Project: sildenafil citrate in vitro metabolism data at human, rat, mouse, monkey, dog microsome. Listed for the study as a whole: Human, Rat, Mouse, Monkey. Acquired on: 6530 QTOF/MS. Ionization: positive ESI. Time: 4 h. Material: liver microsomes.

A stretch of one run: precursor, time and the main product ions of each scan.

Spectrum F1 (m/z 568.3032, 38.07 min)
> 100.0477   100
> 101.0530   4
> 136.0775   5
> 137.0526   19
> 141.1024   9
> 167.0795   15
> 235.1589   5
> 245.1723   12
> 327.8418   6
> 329.1760   4
> 357.8874   9
> 372.9057   5
> 394.8153   4
> 406.8846   7
> 429.3503   6
> 432.8264   8
> 440.9798   4
> 477.2949   9

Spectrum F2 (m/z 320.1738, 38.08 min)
> 100.0492   27
> 120.9664   15
> 125.0580   23
> 141.9600   31
> 143.9204   25
> 148.9601   11
> 153.9650   25
> 155.9650   29
> 156.9462   20
> 161.9142   14
> 171.0658   16
> 174.8850   34
> 174.9677   17
> 180.0383   14
> 184.8980   28
> 186.9090   48
> 202.9075   100
> 220.9205   24

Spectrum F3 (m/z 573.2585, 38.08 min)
> 131.0879   17
> 143.0727   15
> 197.1420   10
> 225.1425   14
> 229.1212   11
> 235.0795   12
> 275.0656   20
> 284.1479   20
> 310.0694   23
> 330.8193   23
> 343.1403   31
> 344.1280   10
> 409.2085   13
> 450.8438   22
> 475.7495   14
> 501.2350   16
> 520.7352   12
> 573.2612   100

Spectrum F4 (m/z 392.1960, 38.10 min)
> 100.0493   100
> 108.0433   27
> 109.0641   22
> 147.1212   31
> 153.9661   17
> 167.9556   14
> 168.0730   61
> 184.9056   15
> 200.9452   15
> 201.8746   34
> 202.9001   15
> 220.8605   34
> 223.9002   39
> 243.8423   35
> 244.8815   48
> 276.8824   40
> 282.9078   29
> 287.0751   16

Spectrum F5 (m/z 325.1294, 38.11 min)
> 105.0704   10
> 133.0475   7
> 134.9616   10
> 138.9203   11
> 143.0875   7
> 151.1460   10
> 153.0139   10
> 163.0285   9
> 173.0504   9
> 178.9574   9
> 184.9080   9
> 202.9080   100
> 204.9043   7
> 204.9492   11
> 220.9206   55
> 230.8840   18
> 244.8750   8
> 266.8932   11

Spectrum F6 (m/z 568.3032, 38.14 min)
> 100.0460   100
> 100.9147   25
> 101.0483   34
> 118.0929   29
> 119.0498   24
> 202.9023   21
> 240.1034   37
> 240.7555   19
> 245.1227   27
> 249.0311   28
> 336.8507   18
> 390.8904   28
> 402.8208   46
> 403.7272   24
> 418.8148   23
> 458.8279   26
> 469.3893   17
> 502.3780   22

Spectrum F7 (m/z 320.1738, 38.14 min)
> 100.0467   34
> 107.0457   76
> 118.9177   40
> 118.9410   25
> 122.9547   42
> 123.0837   33
> 127.0287   30
> 140.9505   29
> 144.9037   41
> 146.9363   35
> 150.8335   67
> 154.9718   39
> 156.9508   58
> 172.9218   26
> 181.9774   24
> 193.9969   25
> 202.9073   100
> 220.9177   49

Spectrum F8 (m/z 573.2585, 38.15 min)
> 127.0390   30
> 199.0724   30
> 226.1172   9
> 234.9177   16
> 242.9121   20
> 285.1750   10
> 309.9787   11
> 341.8747   17
> 343.1451   8
> 344.1261   34
> 351.9150   17
> 390.8143   30
> 405.8558   8
> 446.8280   15
> 481.9339   8
> 501.2345   9
> 512.2277   10
> 573.2599   100

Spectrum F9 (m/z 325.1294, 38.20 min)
> 108.9656   10
> 113.9490   12
> 131.9614   18
> 134.9232   9
> 140.9534   14
> 153.9625   21
> 160.9649   16
> 176.9534   10
> 178.9489   10
> 184.8966   23
> 202.9118   100
> 207.9381   11
> 213.8992   17
> 220.8705   23
> 220.9234   57
> 244.8820   14
> 262.8788   9
> 264.8790   20

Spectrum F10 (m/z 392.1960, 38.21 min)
> 136.0613   27
> 140.9081   32
> 144.9138   56
> 151.8564   46
> 169.8387   30
> 176.9118   37
> 205.9260   23
> 216.8731   40
> 217.8132   30
> 218.8480   100
> 237.9379   40
> 242.8876   32
> 244.8948   60
> 260.9078   25
> 262.8930   68
> 268.8956   28
> 274.8702   68
> 357.1783   26

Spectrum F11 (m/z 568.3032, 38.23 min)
> 100.0466   73
> 101.0444   58
> 140.0811   16
> 261.1652   15
> 284.3010   13
> 308.9521   83
> 312.9804   17
> 332.8660   24
> 345.1688   19
> 357.1967   78
> 377.7861   28
> 381.7743   51
> 387.8032   100
> 397.3211   17
> 408.7159   15
> 418.7629   18
> 420.7657   30
> 430.0204   15

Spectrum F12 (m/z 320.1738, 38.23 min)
> 100.0473   51
> 100.1350   23
> 101.9702   22
> 114.9796   50
> 116.9973   30
> 122.0148   31
> 128.9410   53
> 134.9935   18
> 144.9130   21
> 157.0507   54
> 168.8938   24
> 178.9462   61
> 180.9909   18
> 184.9031   18
> 202.0251   16
> 202.9128   100
> 220.9221   66
> 224.8820   34

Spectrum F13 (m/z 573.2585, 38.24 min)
> 120.0804   32
> 123.0420   32
> 181.0875   54
> 188.9144   25
> 214.9257   100
> 261.0705   55
> 333.9698   40
> 343.1416   32
> 345.1369   31
> 356.8006   35
> 374.8412   31
> 378.8502   31
> 384.7956   29
> 388.8667   56
> 450.8967   64
> 456.8054   79
> 458.7699   34
> 502.3772   24

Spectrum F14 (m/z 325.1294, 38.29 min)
> 100.9311   10
> 127.8745   6
> 130.0873   7
> 132.9971   6
> 134.9610   24
> 136.8836   7
> 136.9311   12
> 148.9517   6
> 155.8415   7
> 160.9570   8
> 170.8631   11
> 180.9281   7
> 189.9459   7
> 202.9093   100
> 210.8769   7
> 220.9209   55
> 262.8947   13
> 280.8926   7

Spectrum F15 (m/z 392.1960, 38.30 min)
> 136.0632   44
> 152.9012   36
> 171.0706   32
> 178.9592   63
> 186.9013   41
> 191.0402   56
> 202.9182   35
> 207.2456   33
> 215.8615   40
> 230.8763   42
> 234.8213   29
> 256.8206   34
> 260.8992   36
> 269.9458   100
> 276.8205   31
> 284.9503   46
> 298.8841   36
> 304.8020   44

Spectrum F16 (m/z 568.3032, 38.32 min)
> 100.0466   100
> 101.0020   14
> 141.8134   11
> 147.1104   11
> 149.0559   33
> 227.9537   13
> 289.9277   12
> 295.8417   95
> 302.3490   13
> 302.9982   66
> 328.8187   50
> 335.8069   12
> 343.8439   15
> 354.8169   92
> 355.8242   11
> 418.7780   38
> 506.4916   11
> 532.5845   10

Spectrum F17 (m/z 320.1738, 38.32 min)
> 100.0463   12
> 107.0562   8
> 114.9594   9
> 118.9155   11
> 124.9557   16
> 128.9454   57
> 130.9625   14
> 132.9890   15
> 140.9528   30
> 168.8984   15
> 173.9298   10
> 196.9950   9
> 198.9309   14
> 202.9101   100
> 204.0405   34
> 220.9218   12
> 262.8798   9
> 266.8787   10

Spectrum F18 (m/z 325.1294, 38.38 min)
> 106.9759   12
> 112.9689   13
> 120.0821   10
> 120.9580   9
> 127.8762   12
> 137.0174   10
> 139.9203   9
> 146.9317   8
> 167.9145   20
> 180.9402   13
> 197.0058   14
> 202.9088   100
> 219.0664   12
> 220.9209   36
> 221.9017   14
> 228.8965   8
> 264.9047   23
> 314.8242   10

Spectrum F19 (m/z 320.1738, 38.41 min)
> 122.9678   30
> 128.9580   44
> 132.9715   26
> 140.9533   37
> 142.9176   47
> 150.8986   30
> 156.9491   49
> 158.9175   69
> 160.9071   31
> 169.9799   32
> 174.8763   32
> 184.8987   53
> 186.9476   59
> 188.9033   26
> 190.9075   55
> 195.0825   50
> 202.9076   100
> 220.9224   37

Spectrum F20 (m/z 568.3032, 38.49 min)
> 100.0463   100
> 137.9565   54
> 227.1063   40
> 236.8430   47
> 282.8158   12
> 347.8802   30
> 349.2682   23
> 392.8053   67
> 394.7611   51
> 427.8469   12
> 432.0501   17
> 433.9860   50
> 452.2207   15
> 485.0507   44
> 493.7139   26
> 522.4447   23
> 551.2404   15
> 555.1490   17

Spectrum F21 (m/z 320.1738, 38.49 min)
> 100.9332   11
> 120.9542   15
> 122.9459   24
> 131.9084   12
> 132.9611   10
> 136.9579   25
> 140.9637   58
> 144.9132   19
> 144.9405   19
> 146.9404   12
> 156.9630   10
> 158.9104   20
> 168.8984   9
> 180.9770   15
> 184.8969   21
> 194.9211   12
> 200.9297   40
> 202.9054   100

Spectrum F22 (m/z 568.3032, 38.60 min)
> 103.9017   20
> 169.1683   15
> 177.9977   11
> 239.1904   11
> 247.2746   16
> 302.3368   13
> 344.0595   20
> 358.7809   36
> 369.8593   27
> 395.8260   17
> 446.7984   24
> 453.7760   63
> 457.1609   16
> 463.9462   13
> 464.7833   100
> 474.8551   25
> 474.9047   14
> 506.5169   13

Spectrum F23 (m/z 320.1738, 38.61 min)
> 110.9898   14
> 114.9780   17
> 122.9446   25
> 127.8939   14
> 140.9082   14
> 140.9536   100
> 142.0789   43
> 143.0262   33
> 158.9163   10
> 158.9741   11
> 161.0589   16
> 164.9478   12
> 167.9473   11
> 168.9545   14
> 176.9075   36
> 184.9038   13
> 188.9027   21
> 202.9047   87

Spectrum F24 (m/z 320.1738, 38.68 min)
> 100.0507   40
> 106.9478   14
> 108.9599   41
> 112.9656   21
> 113.9703   55
> 116.9683   29
> 130.8968   20
> 132.9796   39
> 140.9563   100
> 142.9511   42
> 144.9164   99
> 147.8475   15
> 156.9123   24
> 156.9514   24
> 160.9549   25
> 174.0360   16
> 202.9058   67
> 220.9272   46

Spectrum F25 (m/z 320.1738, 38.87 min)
> 114.9689   80
> 115.0348   32
> 115.1283   23
> 116.9171   47
> 122.9474   26
> 124.9455   60
> 136.9403   76
> 137.9286   19
> 144.9080   30
> 152.9464   67
> 160.9621   100
> 176.9770   32
> 198.9295   100
> 199.9307   49
> 202.8997   39
> 204.9465   37
> 220.9207   59
> 224.9300   19

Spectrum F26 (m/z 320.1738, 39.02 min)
> 101.9406   76
> 113.8748   10
> 114.0131   100
> 128.9455   96
> 132.9712   13
> 134.8973   34
> 134.9670   22
> 136.8737   52
> 140.9518   33
> 142.9569   25
> 164.9288   16
> 168.9957   15
> 184.9014   17
> 202.9064   87
> 205.9561   34
> 216.9575   25
> 220.9170   89
> 278.8407   33

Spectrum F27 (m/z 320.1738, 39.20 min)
> 100.9675   18
> 101.9679   53
> 111.0049   32
> 120.0848   10
> 130.8779   18
> 136.9107   26
> 144.8651   9
> 144.9167   35
> 149.8339   25
> 174.9288   16
> 182.0583   14
> 188.9271   11
> 198.9334   36
> 202.9097   100
> 209.8741   17
> 260.1013   7
> 262.1428   11
> 305.8473   9

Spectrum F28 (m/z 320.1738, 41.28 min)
> 121.0190   21
> 123.8794   100
> 128.9635   48
> 140.9608   27
> 142.9462   35
> 146.9385   42
> 149.0939   18
> 156.9911   32
> 160.9077   25
> 163.0850   28
> 181.9083   33
> 188.9174   47
> 198.8399   18
> 202.9110   38
> 215.8616   20
> 258.8875   21
> 260.9041   18
> 270.7842   30

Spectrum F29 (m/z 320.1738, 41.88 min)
> 100.0446   30
> 114.9540   19
> 125.0617   46
> 129.9231   27
> 152.0188   41
> 158.9171   43
> 159.0291   48
> 160.0908   14
> 160.9513   42
> 161.0661   15
> 172.9219   44
> 174.9167   17
> 180.9226   18
> 184.9882   44
> 190.8575   15
> 200.9257   19
> 201.8923   14
> 202.9045   100

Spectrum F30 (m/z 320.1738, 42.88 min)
> 100.9238   75
> 103.9571   36
> 117.0070   40
> 129.0188   28
> 138.9753   24
> 141.9885   41
> 144.0334   100
> 154.9317   55
> 156.9581   33
> 162.9108   47
> 163.8313   30
> 176.9010   88
> 180.8733   41
> 183.9156   79
> 188.9768   51
> 202.9066   36
> 211.0352   26
> 212.0658   88
